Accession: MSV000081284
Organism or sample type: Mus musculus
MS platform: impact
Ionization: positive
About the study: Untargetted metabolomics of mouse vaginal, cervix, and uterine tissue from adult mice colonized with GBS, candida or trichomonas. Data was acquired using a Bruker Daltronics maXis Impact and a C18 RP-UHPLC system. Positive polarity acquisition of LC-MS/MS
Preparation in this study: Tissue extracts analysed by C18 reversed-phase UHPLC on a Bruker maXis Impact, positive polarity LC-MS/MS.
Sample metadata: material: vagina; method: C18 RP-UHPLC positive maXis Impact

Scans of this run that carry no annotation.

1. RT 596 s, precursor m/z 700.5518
dominant: 264.261. major: 265.262. minor: 119.082 184.068 226.943 252.261 282.271 502.482 520.492 521.497 682.542. trace: 283.273 683.544.

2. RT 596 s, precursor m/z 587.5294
dominant: 587.531. major: 585.712. minor: 485.304 541.364 585.378. trace: 216.915 429.245 486.307 518.307 585.302 585.454.

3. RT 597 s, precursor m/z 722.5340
dominant: 722.533. major: 184.067. minor: 578.510. trace: 86.094 119.083 120.961 142.936 158.956 164.003 216.916 226.943 361.261 540.457 577.505 579.508 664.456 719.470 720.475.

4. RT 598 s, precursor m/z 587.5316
dominant: 587.533. major: 585.377. minor: 585.716. trace: 158.958 485.303 585.454.

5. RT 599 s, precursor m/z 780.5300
dominant: 146.977 184.067 780.530. major: 575.486 597.468 721.457. minor: 86.094 164.987 576.489 598.469 722.461. trace: 185.071 232.900 599.478 723.462.

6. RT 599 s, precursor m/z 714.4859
dominant: 573.470. major: 574.475 712.125 712.453. minor: 164.916 184.067 232.900 237.213 528.464 529.467 575.481 577.509 578.504 652.447 653.453 711.522 712.518 712.793. trace: 109.097 123.112 146.980 263.228 306.270.

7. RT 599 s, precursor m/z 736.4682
dominant: 164.003 184.068. major: 120.963 226.943 573.473 595.454 693.427 736.469. minor: 158.958 185.070 237.215 265.952 362.916 558.478 574.469 596.455 597.474 598.480 599.481 694.425 697.452 712.108 712.452 712.787 734.545.

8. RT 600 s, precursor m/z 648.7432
dominant: 164.915 648.751. minor: 142.934 226.944 232.902 645.452. trace: 166.912 277.213 646.449.

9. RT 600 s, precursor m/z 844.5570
dominant: 844.558. minor: 721.456 780.527 819.521. trace: 175.129 226.944 265.953 389.242 597.465 781.541 819.861.

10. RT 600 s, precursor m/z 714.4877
dominant: 573.471. major: 184.068 528.459 574.475 652.446 712.121 712.459 712.791. minor: 146.974 164.915 232.899 237.216 306.270 529.466 575.470 577.505 653.453 711.527 712.530. trace: 109.098 121.098 135.114 163.143 226.944 578.506.

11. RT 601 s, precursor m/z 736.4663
dominant: 164.004 184.068. major: 226.946 573.475 595.452 599.486 736.467. minor: 120.963 158.957 164.915 185.069 306.272 574.477 577.503 596.460 597.469 682.473 693.424 694.423 712.118 712.460 712.795 713.125.

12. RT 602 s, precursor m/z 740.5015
dominant: 599.487. major: 164.003 558.471 600.490. minor: 81.067 109.098 120.962 146.978 158.960 184.066 226.946 263.228 265.951 306.267 307.273 311.249 337.259 559.473 577.496 596.455 597.465 599.417 601.498 603.459 603.523 604.523 682.458 683.467 697.458 736.470 737.471 738.484 740.512. trace: 574.474 595.465 737.132.

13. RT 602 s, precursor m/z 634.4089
dominant: 226.944 634.411. minor: 90.976 158.958 164.917 362.914 631.470 632.481. trace: 129.985 227.952 572.359 631.646.

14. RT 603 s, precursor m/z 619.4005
dominant: 619.402. major: 164.916 477.977 539.985. minor: 142.936 184.885 218.912 393.952 413.961 415.962 455.967 475.973 540.988 558.002 617.465 617.578.

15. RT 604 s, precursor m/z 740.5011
dominant: 599.486. major: 600.487. minor: 123.112 164.001 184.067 226.942 263.230 265.955 306.270 558.469 601.488 603.515 682.460 683.463. trace: 95.083 120.962 337.267 559.475 596.449 697.452 737.477 738.472 740.502.

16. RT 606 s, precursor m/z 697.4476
dominant: 697.446. major: 226.942. minor: 112.072 184.070.

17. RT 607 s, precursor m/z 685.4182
dominant: 184.068 682.773 683.109 685.421. major: 683.442 683.779. minor: 226.944. trace: 682.850 683.016 683.342.

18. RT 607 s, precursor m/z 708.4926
dominant: 495.251 551.313 607.374 663.434. major: 184.068 552.319 608.384 664.443. minor: 129.982 158.957 216.912 222.874 226.943 265.956 439.191 440.194 496.257 497.263 528.462 529.455 609.381 652.444 653.447 665.438 682.772 683.102 683.447 705.535 706.425 706.768.

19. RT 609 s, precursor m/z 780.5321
dominant: 184.068. major: 146.977 597.470 721.459 780.530. minor: 86.094 575.488 576.491 598.471 722.457. trace: 164.988 185.070 723.465.

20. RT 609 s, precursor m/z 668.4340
dominant: 668.434. major: 226.945. minor: 90.973 158.958 622.007. trace: 265.950.

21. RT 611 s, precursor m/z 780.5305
dominant: 184.068 780.531. major: 146.977 597.467 721.461. minor: 575.486 576.493 598.473 722.466. trace: 86.094 465.226 599.478 723.475 777.518.

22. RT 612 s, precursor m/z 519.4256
dominant: 519.425. trace: 90.973 158.959 184.884 517.351.

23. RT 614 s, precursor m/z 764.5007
dominant: 623.487. major: 184.068 624.491. minor: 120.961 164.003 226.944 313.264 599.486 621.467 622.474 625.494 719.440 760.816 761.151 761.490 762.488. trace: 95.080 131.082 185.070 216.919 239.229 354.269 600.486 623.373 764.493.

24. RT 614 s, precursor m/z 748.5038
dominant: 361.263. major: 362.268 388.251 746.146 746.485 746.815. minor: 133.098 135.112 159.113 184.066 203.173 226.944 269.220 389.253 389.291 462.279 604.519 605.520 607.494 608.499 744.826 745.154 745.489 746.344. trace: 119.079 129.050 147.113 157.099 158.954 330.271 567.422 691.404 745.835.

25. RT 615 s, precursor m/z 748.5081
dominant: 361.262. major: 362.267 388.249 746.142 746.479 746.816. minor: 81.067 91.051 95.082 97.063 107.082 121.102 129.054 131.081 133.097 147.112 149.129 157.097 184.067 203.172 216.915 226.944 290.276 330.271 389.256 389.294 567.429 604.514 605.533 607.493 608.490 702.435 744.833 745.175 745.492 745.832.

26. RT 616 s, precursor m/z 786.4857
dominant: 184.067. major: 645.469. minor: 120.960 146.977 164.002 185.069 623.488 646.472 743.446 784.469 784.562 786.477. trace: 226.946 624.492 744.445.

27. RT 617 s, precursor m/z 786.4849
dominant: 184.068. major: 645.470 786.482. minor: 120.963 164.003 185.072 623.485 646.475 743.446 744.452 784.468 784.568. trace: 146.977 226.944 624.493 649.501.

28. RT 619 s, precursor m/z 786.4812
dominant: 184.068. major: 645.467. minor: 164.003 623.485 646.473 649.500 743.442 744.445 784.467 784.563 786.482. trace: 120.963 146.976 185.072 226.943 624.490.

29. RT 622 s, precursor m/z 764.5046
dominant: 623.487. major: 624.494. minor: 164.003 184.067 226.946 625.492 762.486. trace: 95.084 119.082 131.081 239.233 313.265 354.273 385.262 621.471.

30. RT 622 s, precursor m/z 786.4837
dominant: 184.068. major: 645.468 649.503. minor: 120.963 164.004 226.946 623.491 646.469 743.438 744.442 784.463 784.566 786.478. trace: 146.978 624.487 647.489 650.509.

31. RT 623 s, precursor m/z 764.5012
dominant: 623.487 624.491. major: 184.068. minor: 95.082 164.003 226.943 239.229 313.268 385.269 621.472 625.495 626.498 762.488. trace: 91.054 93.067 109.099 120.962 137.131 201.157 216.915 218.915 265.955 354.268 622.479 719.448 761.483.

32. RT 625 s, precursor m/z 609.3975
dominant: 609.399. minor: 129.985 158.963 184.067 197.969 200.946 226.946 265.955 282.275 310.302 606.436 606.463 607.484.

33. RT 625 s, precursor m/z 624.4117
dominant: 622.013. major: 624.406. minor: 158.960 216.917 226.946 539.994. trace: 477.976.

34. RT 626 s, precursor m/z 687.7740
dominant: 687.779. minor: 90.972 158.960 184.069 216.917 226.945 685.431.

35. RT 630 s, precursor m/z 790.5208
dominant: 649.503. major: 650.505. minor: 184.070 354.271 651.510. trace: 121.099 133.096 149.130 339.272 385.270 646.487 652.510 788.511.

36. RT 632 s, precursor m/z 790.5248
dominant: 649.505. major: 650.508. minor: 164.004 184.068 339.281 651.521. trace: 265.246.

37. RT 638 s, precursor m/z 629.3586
dominant: 629.362. minor: 90.976 158.959 177.084 207.095 226.950. trace: 129.985 216.916 218.916 627.428.

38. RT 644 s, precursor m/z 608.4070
dominant: 608.407. minor: 90.975 129.984 158.958 200.947 226.946 265.955. trace: 197.970 537.329.

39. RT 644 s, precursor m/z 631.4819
dominant: 628.749 629.083 629.417. major: 158.960 226.946 474.303 530.365 531.363 586.426 629.754. minor: 90.975 418.239 475.305 587.427 629.538. trace: 294.935 362.915 629.357 631.486.

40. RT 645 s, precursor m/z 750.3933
dominant: 709.366 710.371 711.365. minor: 226.945 712.367. trace: 184.071 216.917 361.269 713.366.
